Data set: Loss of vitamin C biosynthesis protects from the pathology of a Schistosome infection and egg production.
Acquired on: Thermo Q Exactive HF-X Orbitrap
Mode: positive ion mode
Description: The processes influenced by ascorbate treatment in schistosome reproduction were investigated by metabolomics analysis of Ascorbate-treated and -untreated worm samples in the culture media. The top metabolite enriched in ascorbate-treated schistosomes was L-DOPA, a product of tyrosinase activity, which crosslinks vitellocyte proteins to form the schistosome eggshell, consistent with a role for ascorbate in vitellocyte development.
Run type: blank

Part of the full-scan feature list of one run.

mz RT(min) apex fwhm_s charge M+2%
77.826 6.09 2.3e5 35 - -
77.872 6.09 2.0e5 15 - -
231.133 6.11 1.1e6 11 - -
166.112 6.11 7.9e5 9 - -
160.042 6.11 5.8e5 12 - -
288.091 6.11 4.3e5 5 - -
270.081 6.11 3.9e5 5 - -
301.040 6.11 2.0e5 11 - -
117.076 6.13 9.3e5 17 - -
130.086 6.13 6.3e5 24 - -
210.114 6.13 4.9e5 8 - -
213.094 6.13 3.6e5 17 - -
118.122 6.13 2.4e5 9 - -
193.118 6.13 2.2e5 9 - -
543.148 6.15 5.0e5 9 - -
116.084 6.15 3.9e5 14 - -
194.047 6.15 3.4e5 20 - -
360.178 6.15 2.8e5 9 - -
100.075 6.15 2.7e5 30 - -
144.982 6.15 2.7e5 9 - -
186.123 6.15 2.6e5 41 - -
339.192 6.16 1.2e6 8 - -
118.110 6.16 4.6e5 19 - -
315.016 6.16 4.1e5 9 - -
134.117 6.20 1.5e6 18 - -
188.089 6.20 6.1e5 8 - -
98.096 6.20 3.0e5 16 - -
402.178 6.20 2.4e5 10 - -
116.081 6.22 7.5e5 9 - -
73.084 6.22 6.6e5 9 - -
225.409 6.22 6.3e5 17 - -
559.123 6.22 5.7e5 6 - -
149.023 6.22 4.5e5 15 - -
494.156 6.22 1.5e5 9 - -
405.208 6.24 7.5e5 9 - -
288.202 6.24 3.4e5 14 - -
778.515 6.26 3.2e5 13 - -
284.072 6.26 1.7e5 8 - -
239.097 6.28 1.5e6 22 - -
114.055 6.28 2.2e5 22 - -
169.133 6.28 1.6e5 12 - -
77.815 6.28 1.6e5 19 - -
116.078 6.30 1.5e6 10 - -
244.190 6.30 4.3e5 10 - -
200.184 6.30 2.9e5 9 - -
202.179 6.30 2.9e5 16 - -
81.045 6.30 2.6e5 19 - -
77.884 6.30 1.8e5 11 - -
239.080 6.32 4.4e5 17 - -
74.097 6.32 2.4e5 14 - -
158.092 6.35 4.7e5 15 - -
781.247 6.35 4.2e5 12 - -
72.081 6.37 1.3e6 5 - -
131.117 6.37 7.4e5 25 - -
240.102 6.37 4.7e5 14 - -
239.087 6.37 3.8e5 18 - -
455.304 6.37 3.6e5 11 - -
225.411 6.39 4.2e5 15 - -
265.102 6.39 2.1e5 7 - -
194.117 6.41 8.7e5 14 - -
739.279 6.41 7.5e5 10 - -
70.065 6.41 7.5e5 6 - -
299.154 6.41 4.8e5 15 - -
227.654 6.41 4.2e5 12 - -
672.373 6.41 3.1e5 8 - -
224.127 6.41 2.9e5 9 - -
203.138 6.41 2.8e5 11 - -
997.361 6.41 2.7e5 8 - -
237.090 6.41 2.3e5 9 - -
167.089 6.41 2.0e5 15 - -
716.307 6.41 1.7e5 7 - -
77.872 6.41 1.3e5 18 - -
454.301 6.43 1.3e6 14 - -
502.184 6.43 3.3e5 12 - -
194.128 6.43 3.3e5 6 - -
136.021 6.43 2.0e5 9 - -
263.092 6.43 1.8e5 10 - -
533.122 6.43 1.8e5 7 - -
350.184 6.43 1.5e5 7 - -
240.106 6.45 1.5e6 8 - -
975.382 6.45 1.2e6 9 1 -
298.162 6.45 9.2e5 14 - -
239.094 6.45 9.2e5 12 - -
102.127 6.45 7.6e5 6 - -
775.238 6.45 6.0e5 11 1 -
450.192 6.45 5.2e5 11 - -
229.154 6.45 3.9e5 13 - -
84.064 6.45 3.3e5 15 - -
261.166 6.45 2.0e5 9 - -
146.081 6.45 1.9e5 15 - -
465.110 6.45 1.7e5 8 - -
88.021 6.45 1.3e5 11 - -
239.039 6.47 1.5e6 5 - -
759.266 6.47 1.2e6 12 1 -
753.252 6.47 7.8e5 9 1 -
360.179 6.47 6.8e5 11 - -
537.141 6.47 6.7e5 8 - -
715.301 6.47 5.1e5 10 - -
420.179 6.47 5.1e5 15 - -
710.272 6.47 4.5e5 15 - -
